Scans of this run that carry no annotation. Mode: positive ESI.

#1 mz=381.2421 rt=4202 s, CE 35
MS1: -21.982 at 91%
# +++, >20%
363.2439
# ++, 5-20%
339.8672
# +, <5%
165.1846	184.8214	195.1913	267.1428	284.0993	293.2878	295.3549	304.3619	319.3948	321.2364	323.2776	335.1703	337.2009	345.2645	368.0264	371.8210

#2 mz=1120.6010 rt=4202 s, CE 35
# +++, >20%
689.6722	761.4215	876.1516	929.3602	1031.4390	1076.3862	1081.9548	1082.8246	1084.6960	1091.5911	1093.6348	1101.7125	1103.5452

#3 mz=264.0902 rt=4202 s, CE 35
# +++, >20%
92.9910	134.8952	138.9740	218.0265	223.0278	243.2598	245.1620	246.1896	261.9765
# ++, 5-20%
91.0846	122.9851	149.0345	151.1970	157.9664	208.1353	217.1613	234.2273	236.0991	236.9483	249.0258
# +, <5%
191.9094	201.9061	220.1487

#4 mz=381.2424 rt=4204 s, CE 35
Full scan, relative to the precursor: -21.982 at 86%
# +++, >20%
363.3280
# +, <5%
196.9171	209.0478	241.0597	264.9356	266.9686	275.2441	278.0973	281.2633	292.7236	293.3326	295.1831	303.0700	307.1921	321.3740	323.1838	327.0622	331.8305	334.3075	335.2126	337.0639	340.2382	343.1252	345.0091	353.2030	356.9047	357.8744	372.2853

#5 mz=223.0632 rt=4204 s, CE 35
# +++, >20%
207.0100
# ++, 5-20%
208.9572
# +, <5%
152.1160	205.0995

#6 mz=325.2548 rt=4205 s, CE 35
# +++, >20%
268.1705	269.2626
# ++, 5-20%
279.1107	307.2483
# +, <5%
95.0355	109.0089	123.0893	156.8582	169.1183	173.1359	182.8971	185.1013	209.0578	213.0947	237.1621	250.9968	284.1759	288.8905

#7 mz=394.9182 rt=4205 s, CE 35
# +++, >20%
376.4649	377.3791
# ++, 5-20%
335.2128
# +, <5%
125.1478	154.8297	199.1799	238.2093	241.2525	255.2361	257.1810	264.1213	268.1553	276.0337	281.2383	282.9554	288.8231	323.2419	337.2381	348.2244	349.2913	358.8992

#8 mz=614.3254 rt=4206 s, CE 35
# +++, >20%
267.8127	481.3065	509.0748	523.4551	526.2177	552.0653	556.5255	568.1839	580.2495	596.4476	597.2980	604.6690
# ++, 5-20%
223.9701	282.1471	312.2769	331.1901	360.2385	382.1652	395.3477	435.4465	449.4247	463.7054	478.9911	533.6804	539.5934	577.0532	577.9712	586.0208	588.2111	590.4296	593.0294	593.9760	595.0439	605.3132
# +, <5%
379.3794	469.9865

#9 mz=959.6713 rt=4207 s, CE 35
# +++, >20%
436.9675	623.0834	814.7059	823.7714	828.9921	879.8221	885.6029	892.3013	898.8139	907.9525	923.4675	925.8349	941.0688	957.8934
# ++, 5-20%
634.7167

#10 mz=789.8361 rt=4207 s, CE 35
# +++, >20%
454.2415	491.1066	557.1271	709.5367	717.4839	748.0786	753.4608	756.2433	763.7307	765.9499	767.7345	769.8058	771.3298	772.3525	780.1616
# ++, 5-20%
367.1196	567.1662	603.7992	610.9900	612.8223	650.1591	655.1215	684.0576	688.3582	697.2267	729.4269	732.5873	743.3691	787.7258
# +, <5%
289.2496

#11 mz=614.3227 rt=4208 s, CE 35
# +++, >20%
503.5164	568.2410	573.1392	578.2874	595.3524	596.2202	605.2818
# ++, 5-20%
222.0391	223.1714	277.2122	295.8999	308.9073	320.7063	336.3044	353.2379	385.4249	403.1193	409.2421	417.3857	477.1470	509.4265	518.0544	537.7034	541.2881	545.5334	551.2490	570.2013	571.9732	577.2233	584.1447	587.7239	590.8499	592.9500	597.4305	612.7734
# +, <5%
472.5113

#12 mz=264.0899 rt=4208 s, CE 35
# +++, >20%
166.9712	203.9839	208.9954	218.0222	223.0153	236.0822	243.2792	246.1395	255.1769
# ++, 5-20%
87.9248	108.9645	126.9712	134.9505	136.0917	149.0728	156.1343	179.0116	180.1487	181.2251	182.2228	185.0695	193.1617	194.1969	203.2158	207.8398	219.2374	221.0935	221.9923	229.1104	241.1487	247.1763	249.0322	249.9640
# +, <5%
96.0914	235.0712

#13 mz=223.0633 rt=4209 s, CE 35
# +++, >20%
207.0119
# ++, 5-20%
208.9661
# +, <5%
152.0137	205.0833

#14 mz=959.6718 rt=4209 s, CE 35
# +++, >20%
719.8237	790.8047	813.6889	832.8434	887.4993	923.7728	930.1049	940.8935	941.6130	942.2212	943.4575
# ++, 5-20%
516.4199	583.4982	645.0736	697.0356	706.9978

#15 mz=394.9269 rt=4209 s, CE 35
# +++, >20%
377.1852
# +, <5%
253.2377	263.3289	286.6833	301.2299	307.3514	323.1945	324.2742	333.3222	335.2634	339.1780	343.3387	348.7146	350.2713	363.1337	367.1319

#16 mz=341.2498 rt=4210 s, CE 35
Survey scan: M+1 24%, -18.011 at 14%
# +++, >20%
323.2514
# ++, 5-20%
247.1570
# +, <5%
109.0001	121.0627	122.9996	135.1049	137.0461	147.0404	149.0269	161.0694	174.9652	183.0844	188.9325	217.1623	231.1092	241.1247	245.1910	295.3488	299.2075

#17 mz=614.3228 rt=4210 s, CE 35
# +++, >20%
179.0826	252.2272	279.2653	371.2873	524.2056	554.9533	571.3619	572.9385	577.8254	595.8378	596.8871	598.6176
# ++, 5-20%
183.1313	193.9813	251.1256	264.1407	277.3174	342.0197	344.1931	376.1201	386.2661	401.7921	424.6767	456.1758	461.1093	467.4974	507.4672	527.1288	540.9152	541.8350	543.6154	552.2565	567.9069	568.6857	587.6575	605.9593

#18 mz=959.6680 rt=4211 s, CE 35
# +++, >20%
643.3130	775.4919	871.8959	874.9885	877.9349	913.0875	914.0886	915.1662	923.1220	933.0947	941.2415	942.3583	950.3871
# ++, 5-20%
918.4013	920.5184	944.2391

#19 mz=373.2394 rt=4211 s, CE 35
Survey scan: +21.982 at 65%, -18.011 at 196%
# +++, >20%
327.0873	337.3318	354.2977	355.2236	364.0538
# ++, 5-20%
177.1247	259.1657	279.2785	281.2104	283.8979	326.2464	327.9183	332.1617	341.3721	352.6589	356.3180	361.4228
# +, <5%
140.9689	145.0626	151.0130	153.0293	174.8202	182.1921	200.1185	211.2227	215.1203	231.0554	245.2038	255.2153	265.1215	267.1244	285.0315	295.3118	303.0478	313.3679	357.1333

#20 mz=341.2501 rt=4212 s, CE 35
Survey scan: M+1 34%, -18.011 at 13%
# +++, >20%
323.3222
# +, <5%
109.1315	121.1001	135.0987	147.0000	149.0211	161.0283	163.0934	169.0394	175.2100	187.0317	203.1157	217.1960	231.0656	245.3095	247.1751	281.2062	305.3436

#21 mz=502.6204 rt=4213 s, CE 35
# +++, >20%
331.0696	334.9793	432.0095	443.7014	455.5478	456.1665	457.5324	460.4213	461.1954	484.2294	485.3098	487.1286	492.8727
# ++, 5-20%
168.9089	253.2383	256.2354	292.2538	324.9543	332.0522	352.4127	355.9941	357.2503	368.9880	374.2274	382.6992	385.4254	407.3018	412.2502	429.3396	437.8248	444.5126	459.2650	462.3690	464.3219	471.4971	472.3152

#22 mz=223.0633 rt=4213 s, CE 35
# +++, >20%
207.0349
# ++, 5-20%
208.9969
# +, <5%
152.0095	205.1791

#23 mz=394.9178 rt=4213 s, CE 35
# +++, >20%
377.3130
# ++, 5-20%
376.2867
# +, <5%
178.0786	223.2252	255.1527	265.1489	267.1891	269.2273	275.0856	281.0514	294.3557	295.0546	301.0654	304.7045	307.0972	321.9957	325.2159	334.2857	336.1726	339.1375	341.3333	351.3697	353.3801	354.0814	359.0970	361.0896	368.7581	380.9818

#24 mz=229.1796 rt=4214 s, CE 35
# +++, >20%
176.1427	194.1610	211.1207	212.1730
# ++, 5-20%
110.0387	187.1559	187.9718	193.0836
# +, <5%
84.0793	95.0017	96.0392	109.0568	115.0361	120.1600	121.0670	127.0003	130.0228	130.9650	133.8561	135.0146	135.9524	142.0910	147.1825	148.1185	150.1320	150.8539	152.1128	155.1189	159.1930	166.1490	170.7988	173.1881	183.0363	201.0753	208.0784	213.2416

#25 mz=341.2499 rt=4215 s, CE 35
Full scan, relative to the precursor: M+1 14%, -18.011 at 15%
# +++, >20%
323.2652
# ++, 5-20%
247.2536
# +, <5%
109.0618	121.0702	135.0898	147.0599	149.1031	161.1096	163.1887	173.0233	175.0735	187.1838	217.0898	231.2241	245.1505	295.3304	305.2520

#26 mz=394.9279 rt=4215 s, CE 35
# +++, >20%
377.3992
# +, <5%
195.0046	240.1346	251.1936	265.0137	282.7688	287.0930	301.2427	302.3275	318.2899	318.9448	322.3354	333.3584	335.2412	348.2700	353.4219	358.3405	361.3844	364.3561	369.7984	380.9148	382.7914

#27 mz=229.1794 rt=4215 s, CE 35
# +++, >20%
176.1537	194.0463	211.1378	212.1898
# ++, 5-20%
130.0903	187.9540
# +, <5%
84.0579	94.9939	95.9759	97.0986	98.0430	100.1204	106.9482	108.0259	108.9523	110.0055	115.0576	120.0666	121.9677	127.1256	135.0714	135.9070	137.0550	145.1114	148.0454	150.0116	155.0002	159.0525	166.2038	173.2087	184.9160	186.9456	201.1264	208.1687	217.1260

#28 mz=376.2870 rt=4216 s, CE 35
# +++, >20%
330.2023	334.8489	341.3254	358.3381	359.1576
# ++, 5-20%
256.0997	257.2721	320.2675	345.2076	348.9912	351.0893	357.4214	367.1966
# +, <5%
164.0871	202.0148	202.9823	219.1476	249.1482	272.3057	279.9957	285.3375	289.2695	293.3090	298.1378	299.1548	313.2848	314.2864	319.3325	331.2996	334.0514	336.2138	347.0393	352.8949	359.7788	361.2217	367.8267

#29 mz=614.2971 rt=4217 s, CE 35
# +++, >20%
305.2183	590.9651	595.5615	596.3798
# ++, 5-20%
221.8135	329.1763	371.1877	443.5430	472.9837	483.5112	530.2086	539.3563	540.0899	545.6917	552.2169	559.5735	561.4753	564.8929	567.3308	570.3480	578.0314	584.7862	588.3522	597.5998	606.4026
# +, <5%
229.2730	359.3324	385.3685	394.0190	416.2960	421.1802	456.2393	485.4089	500.1125	510.2582	515.2492

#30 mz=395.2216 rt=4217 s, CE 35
# +++, >20%
377.2914
# +, <5%
173.9469	223.1559	228.1840	253.1734	263.0291	265.1948	278.9615	300.2901	301.2202	312.3421	323.2116	337.2499	340.9792	349.4204	352.9690	354.1050	366.9511	371.7486	374.0697	376.3305	378.2297	385.8022	386.9010

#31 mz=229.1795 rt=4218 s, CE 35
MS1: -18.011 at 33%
# +++, >20%
176.1468	194.1391	211.1421	212.1891
# ++, 5-20%
187.0407	188.0532
# +, <5%
77.0521	94.9960	97.0977	98.0327	98.9070	105.0254	109.1326	109.9313	117.0604	120.0006	128.1262	129.0440	130.0100	141.0073	145.0098	146.9711	148.1304	150.0521	156.0827	159.1174	170.9089	175.0372	183.1984	184.1077	184.8855	201.0728	208.2476

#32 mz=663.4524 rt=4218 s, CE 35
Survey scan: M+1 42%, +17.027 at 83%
# +++, >20%
551.2488	607.4700
# ++, 5-20%
495.4347	645.4341	647.0895
# +, <5%
228.7500	338.3840	395.4241	415.1628	441.5284	461.3823	471.3170	489.9010	490.5736	523.5411	524.9051	543.5579	552.0418	576.0021	591.4961	603.6042	609.3736	617.2064	638.5643	639.7888	653.7663	654.6685

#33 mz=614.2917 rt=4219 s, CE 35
# +++, >20%
586.4289	587.9040	595.9114	596.8841
# ++, 5-20%
237.1010	259.9619	263.0865	299.3168	354.1071	360.8888	379.9282	386.3719	387.2957	395.3085	401.2963	409.1603	427.4567	466.2518	470.0830	497.5663	500.5875	508.7358	520.1655	539.5886	540.5886	553.4033	554.3395	555.5738	560.5641	567.6339	572.9120	582.7878	590.7393	591.9600	598.0260	605.9804

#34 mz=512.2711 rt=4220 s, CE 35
# +++, >20%
474.8192	476.0107	493.9577	494.7702	503.5425
# ++, 5-20%
201.1850	205.0684	224.8304	238.2313	245.1766	258.2673	282.3489	288.0521	297.8846	327.2864	338.2666	343.3516	366.1432	383.3489	388.8020	414.1835	436.0558	444.3109	451.2741	453.9235	458.3367	466.0885	469.3713	483.9011	489.0489
# +, <5%
295.1937	319.3351	334.1829	336.7278	395.3603	445.5111

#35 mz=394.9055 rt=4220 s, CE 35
# +++, >20%
376.8051	377.4202
# +, <5%
134.0092	155.9612	163.1797	183.2263	198.9360	210.1731	222.0479	228.1850	240.8329	251.1707	255.2112	265.3306	281.1198	293.3034	301.2643	309.2996	318.3554	323.2582	325.4024	329.2757	333.3088	338.3397	341.2031	350.1018	351.0809	352.8711	353.8862	358.3006	359.2527	367.2580	371.3760	384.1514

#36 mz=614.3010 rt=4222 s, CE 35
# +++, >20%
465.0302	497.5797	539.5430	553.9973	557.6966	563.6733	568.3182	578.3376	584.4776	591.6863	595.9396	596.5662
# ++, 5-20%
184.8893	281.2937	328.0865	351.1531	364.8210	367.4250	405.3276	434.6863	467.2733	469.9341	482.5108	486.9619	499.7673	514.1785	524.7853	543.9494	552.6180	554.8577	573.0803	577.2876	588.8522	597.5290	600.0406	609.1857

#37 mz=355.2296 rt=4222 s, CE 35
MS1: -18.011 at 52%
# +++, >20%
313.8240	337.2735
# ++, 5-20%
326.3803
# +, <5%
129.0205	173.0255	178.9018	213.1898	225.2585	236.7908	243.3013	259.0475	261.0252	267.0353	296.3523	318.3506	319.2913	331.3868	332.1277	340.2301	346.0186

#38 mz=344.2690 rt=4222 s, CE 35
# +++, >20%
325.3412	326.2587
# ++, 5-20%
308.3181
# +, <5%
171.0685	172.0356	248.2936	272.1436	295.3127	298.0689	300.2122	303.0914	309.1726	315.3684	316.1354	318.1724

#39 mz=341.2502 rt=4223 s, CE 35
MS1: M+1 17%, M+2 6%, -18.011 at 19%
# +++, >20%
325.3286
# ++, 5-20%
324.6964
# +, <5%
306.8063

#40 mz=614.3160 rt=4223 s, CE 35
# +++, >20%
295.2438	499.1490	552.5389	569.8835	595.5802	596.3820
# ++, 5-20%
251.2762	294.1750	307.3457	356.8981	391.0867	407.4261	417.3426	426.1604	431.1509	458.1879	498.1205	504.1005	507.3997	517.3214	522.8621	553.7895	558.0361	561.1934	567.6881	568.5289	572.7783	576.4426	579.5810	583.2490	590.7844	593.8331	597.3704	604.8469	606.8834	612.3268

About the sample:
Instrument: LTQ-FT (Thermo Fisher Scientific)
Sample: blank or medium control
Project: LC-MS analysis of parsley
